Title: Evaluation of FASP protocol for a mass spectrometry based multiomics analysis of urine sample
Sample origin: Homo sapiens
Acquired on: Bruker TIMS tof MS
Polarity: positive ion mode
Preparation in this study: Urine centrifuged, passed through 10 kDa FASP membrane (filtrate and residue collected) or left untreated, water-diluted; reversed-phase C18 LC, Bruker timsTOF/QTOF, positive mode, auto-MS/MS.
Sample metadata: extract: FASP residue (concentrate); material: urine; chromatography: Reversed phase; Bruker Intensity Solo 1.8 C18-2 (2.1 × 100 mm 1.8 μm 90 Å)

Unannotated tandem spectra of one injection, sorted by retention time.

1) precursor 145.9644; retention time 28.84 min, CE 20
++++ [60-100%] at m/z 71.9516.
++ [5-25%] at m/z 62.0370 125.8049.

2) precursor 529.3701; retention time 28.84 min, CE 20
++++ [60-100%] at m/z 451.5195.
+++ [25-60%] at m/z 262.6687.
++ [5-25%] at m/z 41.6322 155.6785 336.7004 414.7387.

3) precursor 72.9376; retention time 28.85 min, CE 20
++++ [60-100%] at m/z 55.9334 67.9881.
++ [5-25%] at m/z 64.5465.

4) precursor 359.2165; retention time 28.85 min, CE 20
++++ [60-100%] at m/z 269.9171 300.9733 359.2195.
++ [5-25%] at m/z 310.8730.

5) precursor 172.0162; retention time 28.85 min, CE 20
++++ [60-100%] at m/z 56.9344 56.9421.
+++ [25-60%] at m/z 46.7851.

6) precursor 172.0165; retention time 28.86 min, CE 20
++++ [60-100%] at m/z 52.3989 76.9854.

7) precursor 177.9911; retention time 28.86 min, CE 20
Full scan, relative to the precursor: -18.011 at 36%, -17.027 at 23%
++++ [60-100%] at m/z 53.0383.
++ [5-25%] at m/z 44.9986 164.4630 176.2696.

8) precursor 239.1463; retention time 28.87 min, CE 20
++++ [60-100%] at m/z 45.0335.
+++ [25-60%] at m/z 59.9551.
+ [0-5%] at m/z 74.7267 82.6547 95.7197 103.6603 216.4925.

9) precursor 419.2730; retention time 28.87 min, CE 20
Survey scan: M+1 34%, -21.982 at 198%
++++ [60-100%] at m/z 419.2732.
++ [5-25%] at m/z 164.1699 240.0606 275.0099 301.1376.

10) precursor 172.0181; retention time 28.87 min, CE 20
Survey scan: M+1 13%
++++ [60-100%] at m/z 67.0323.

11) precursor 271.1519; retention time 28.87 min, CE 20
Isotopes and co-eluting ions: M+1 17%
++++ [60-100%] at m/z 45.0343 55.9347 176.8923 217.1218 235.1647.
+++ [25-60%] at m/z 132.9044 178.9171 202.9531.
++ [5-25%] at m/z 182.9051.

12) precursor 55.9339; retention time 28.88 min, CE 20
++++ [60-100%] at m/z 55.9341.
